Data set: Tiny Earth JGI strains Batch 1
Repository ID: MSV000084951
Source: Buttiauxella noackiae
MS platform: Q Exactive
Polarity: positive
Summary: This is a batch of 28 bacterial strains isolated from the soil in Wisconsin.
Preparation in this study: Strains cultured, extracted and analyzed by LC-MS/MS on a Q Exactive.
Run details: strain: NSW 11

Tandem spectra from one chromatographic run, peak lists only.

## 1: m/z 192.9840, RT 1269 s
57.0719 5
70.0673 6
90.9501 7
98.9779 100
104.9659 25
116.9886 39
119.0217 4
121.0104 4
130.9658 4
132.9612 71
134.9994 5
135.0262 7
145.0006 4
146.9770 13
149.0266 5
150.9720 30
163.0216 31
164.9880 5
181.0325 7

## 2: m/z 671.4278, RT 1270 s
70.0674 100
72.0831 19
86.0989 19
89.0623 9
105.0726 5
110.0741 5
120.0838 13
133.0891 6
136.0788 5
155.0851 5
183.1535 7
217.1385 9
226.1237 5
227.1077 7
229.1598 17
230.1186 9
244.1345 5
245.1188 7
245.1341 6
344.1890 10
383.2370 7
473.2856 5

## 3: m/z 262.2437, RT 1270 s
57.0720 42
58.0672 18
69.0721 13
70.0674 100
71.0878 17
72.0831 35
81.0723 16
83.0880 16
86.0989 36
91.0568 14
95.0882 18
98.9780 25
105.0726 14
109.1040 14
116.0735 37
118.0892 18
120.0837 21
149.0268 14
229.1597 50
230.1187 46
230.2530 29
235.1744 20

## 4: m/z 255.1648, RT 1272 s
57.0719 16
70.0674 100
72.0830 31
86.0989 32
95.0881 7
98.9780 9
116.0735 37
118.0892 13
120.0837 19
136.0788 10
171.1531 8
199.1486 8
215.1438 9
229.1597 49
230.1186 59
230.2529 9
235.1493 8
235.1743 9
244.1346 8
245.1186 9
245.1339 7
251.1558 8

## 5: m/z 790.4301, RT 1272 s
70.0674 100
72.0831 14
84.0468 5
86.0989 14
101.0736 6
110.0741 6
115.0895 5
120.0838 15
155.0850 6
183.1535 8
215.1439 12
217.1385 9
226.1237 9
227.1078 9
229.1598 27
230.1186 10
244.1346 7
245.1187 6
245.1341 8
344.1890 14
383.2372 12
428.2232 7

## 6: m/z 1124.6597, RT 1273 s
86.0989 59
110.0741 46
115.0895 28
120.0838 80
126.0580 29
155.0851 70
183.1535 89
195.1174 31
211.1489 29
217.1385 69
226.1238 67
227.1078 37
229.1599 100
230.1187 49
244.1347 31
245.1341 50
337.2308 57
342.1891 29
344.1891 47
365.2263 36
428.2236 49
594.3378 32

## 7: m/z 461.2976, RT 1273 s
70.0673 100
71.0706 4
72.0829 18
86.0987 18
110.0739 8
116.0733 9
120.0835 12
127.0894 5
136.0786 7
155.0847 8
183.1531 7
215.1434 5
217.1380 5
226.1232 4
229.1593 28
230.1182 18
244.1339 5
245.1334 4
344.1881 6

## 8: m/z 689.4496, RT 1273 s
70.0674 100
72.0830 14
86.0989 14
101.0736 5
110.0740 6
115.0894 5
120.0837 15
155.0849 5
183.1533 7
215.1438 5
217.1383 11
226.1236 7
227.1076 9
229.1597 17
230.1184 8
244.1343 7
245.1186 6
245.1339 8
344.1887 13
383.2369 5
428.2229 4
473.2855 8

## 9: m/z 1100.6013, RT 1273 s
86.0989 47
120.0838 60
155.0851 56
183.1535 69
217.1385 55
226.1238 51
227.1078 33
229.1599 100
230.1187 54
244.1347 30
245.1189 27
245.1341 48
337.2309 69
341.1896 27
344.1891 52
365.2263 56
383.2373 39
428.2235 68
527.2941 31
583.3366 35
594.3380 46
926.5176 26

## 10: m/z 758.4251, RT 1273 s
70.0674 100
72.0830 14
84.0468 5
86.0989 14
89.0622 5
101.0736 6
110.0740 6
115.0894 4
120.0837 16
155.0849 5
183.1533 7
215.1437 5
217.1383 9
226.1235 7
227.1076 7
229.1596 17
230.1184 6
244.1343 5
245.1185 6
245.1338 6
344.1887 8
383.2369 5

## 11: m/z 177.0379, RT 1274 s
70.0671 30
72.0828 13
86.0986 12
90.9499 5
98.9776 100
101.0106 5
104.9657 18
114.9501 6
116.0731 16
116.9883 18
118.0887 6
120.0832 4
132.9608 52
135.0258 5
146.9767 9
149.0262 4
150.9717 15
158.9995 5
163.0212 18
173.9643 7
174.9722 4

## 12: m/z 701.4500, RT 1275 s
70.0674 100
72.0830 14
86.0989 13
101.0736 5
110.0740 6
115.0894 5
120.0837 16
155.0849 5
183.1533 7
199.1122 5
217.1383 11
226.1235 7
227.1076 9
229.1597 19
230.1184 7
244.1344 7
245.1186 6
245.1339 7
344.1887 15
383.2368 6
428.2230 5
473.2852 5

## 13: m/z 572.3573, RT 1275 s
70.0674 100
71.0707 4
72.0830 14
86.0989 13
89.0622 5
116.0734 6
120.0837 12
127.0896 9
136.0788 6
155.0849 11
183.1533 6
217.1383 6
227.1076 4
229.1597 34
230.1185 14
245.1337 4
344.1887 7

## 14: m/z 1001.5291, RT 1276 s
70.0674 100
72.0830 8
86.0989 12
110.0741 8
120.0837 17
136.0788 7
155.0850 14
183.1534 17
217.1384 14
226.1237 14
227.1077 10
229.1597 29
230.1185 14
244.1345 8
245.1340 11
337.2306 16
341.1893 7
344.1889 15
365.2261 11
383.2372 9
428.2232 16
594.3372 9

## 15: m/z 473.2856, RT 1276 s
70.0674 100
72.0830 16
86.0989 14
89.0622 6
116.0734 9
120.0837 15
127.0896 9
133.0889 5
136.0787 8
155.0849 16
183.1533 7
217.1383 7
227.1076 4
229.1596 58
230.1185 20
230.1632 6
244.1343 6
245.1184 6
245.1337 6
344.1886 10
428.2227 5
473.2852 5

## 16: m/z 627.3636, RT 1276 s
70.0673 100
72.0830 16
86.0988 13
89.0622 5
101.0735 5
110.0740 5
115.0894 4
116.0734 4
120.0836 14
136.0787 6
155.0849 5
183.1533 8
217.1382 9
226.1235 6
227.1075 8
229.1595 15
230.1184 11
244.1343 7
245.1184 6
245.1336 7
344.1886 13
428.2227 5

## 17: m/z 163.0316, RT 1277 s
70.0671 6
90.9499 5
98.9776 100
101.0106 5
104.9656 14
116.9883 21
132.9608 46
146.9767 8
150.9717 9
158.9994 7

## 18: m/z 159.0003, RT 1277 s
70.0671 5
90.9499 5
98.9776 100
101.0106 5
104.9656 12
114.9501 5
116.9883 16
132.9608 39
146.9766 6
150.9716 7
158.9994 7

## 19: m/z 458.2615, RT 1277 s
70.0674 100
72.0831 23
86.0989 16
89.0622 5
116.0735 10
118.0892 4
120.0837 16
127.0896 5
136.0788 9
155.0850 10
183.1534 6
217.1384 8
227.1077 6
229.1598 42
230.1186 22
230.1634 5
244.1345 6
245.1185 6
245.1339 6
344.1889 13
383.2371 5
428.2230 5

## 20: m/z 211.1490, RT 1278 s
57.0719 10
70.0673 43
72.0830 14
86.0988 15
90.9502 8
98.9779 61
104.9660 15
116.0734 11
116.9887 28
120.0836 8
130.9659 6
132.9612 100
145.0007 19
146.9772 15
149.0266 9
149.9643 9
150.9721 49
163.0217 37
181.0327 12
187.0122 10
191.9757 38
211.1486 10

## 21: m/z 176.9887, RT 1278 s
70.0673 9
72.9393 4
90.9501 6
98.9778 100
101.0109 4
104.9659 16
116.9886 25
132.9611 52
145.0005 5
146.9770 8
150.9720 18
163.0215 16

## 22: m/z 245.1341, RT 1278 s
57.0720 26
58.0672 14
70.0674 100
71.0878 10
72.0831 25
83.0880 11
86.0989 26
95.0882 12
98.9780 16
116.0735 22
118.0892 10
120.0838 19
132.9614 34
149.0268 11
150.9724 15
191.9760 22
211.1488 18
229.1598 53
230.1187 32
230.2530 24
235.1744 12
245.1339 10

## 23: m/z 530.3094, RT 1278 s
70.0674 100
72.0831 18
86.0989 16
89.0623 6
110.0741 6
116.0735 7
120.0838 16
127.0897 7
136.0788 6
155.0850 10
183.1535 7
217.1384 8
227.1078 7
229.1598 36
230.1187 16
244.1346 7
245.1187 7
245.1341 7
344.1890 14
383.2373 5
428.2233 5
473.2860 9

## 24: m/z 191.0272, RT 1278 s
57.0718 5
70.0672 15
86.0987 5
90.9500 8
98.9778 100
104.9658 19
116.9885 36
119.0216 5
130.9657 6
132.9610 92
134.9993 6
135.0260 5
145.0005 13
146.9769 13
149.0264 5
149.9641 6
150.9719 40
161.0994 5
163.0214 32
173.9645 7
181.0324 7
187.0119 7

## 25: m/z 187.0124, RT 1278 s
70.0673 11
90.9501 6
98.9778 100
104.9659 18
116.9886 37
119.0216 4
130.9658 5
132.9611 85
134.9614 4
134.9993 5
135.0261 5
145.0005 11
146.9770 13
149.0265 4
149.9641 5
150.9720 35
161.0994 4
163.0215 31
173.9646 6
181.0324 7
187.0119 6

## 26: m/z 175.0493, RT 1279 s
70.0673 6
90.9501 6
98.9778 100
101.0108 4
104.9658 16
116.9885 28
132.9610 54
145.0005 5
146.9769 8
149.0264 4
150.9719 20
163.0214 17

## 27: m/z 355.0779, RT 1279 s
57.0720 8
70.0674 100
72.0831 29
73.0491 7
86.0989 23
89.0623 9
91.0600 6
116.0736 18
118.0892 7
119.0886 9
120.0838 16
133.0891 8
136.0789 9
155.0850 9
217.1385 7
227.1079 6
229.1599 75
230.1187 32
230.1634 8
244.1346 10
245.1187 12
344.1891 17

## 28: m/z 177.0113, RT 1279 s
70.0672 8
72.9392 4
90.9500 7
98.9777 100
101.0107 5
104.9658 17
114.9501 6
116.9884 26
132.9609 68
135.0260 4
145.0004 8
146.9768 10
149.0263 6
150.9718 26
158.9996 4
163.0213 23
173.9644 6

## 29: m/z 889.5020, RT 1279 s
70.0675 100
72.0832 14
84.0469 6
86.0990 16
101.0737 6
120.0839 15
155.0851 9
183.1536 10
199.1125 7
217.1386 12
226.1239 11
227.1079 13
229.1600 25
230.1189 9
244.1348 8
245.1188 14
245.1340 10
337.2309 7
344.1893 19
383.2374 18
428.2237 10
583.3367 6

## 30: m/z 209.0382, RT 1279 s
57.0719 8
70.0674 24
72.0830 7
86.0988 9
90.9502 7
98.9779 52
104.9660 13
116.0734 6
116.9887 25
130.9659 6
130.9849 5
132.9613 100
145.0007 19
146.9772 15
149.0267 7
149.9643 9
150.9722 49
163.0217 29
173.9649 6
181.0327 9
187.0122 9
191.9757 36
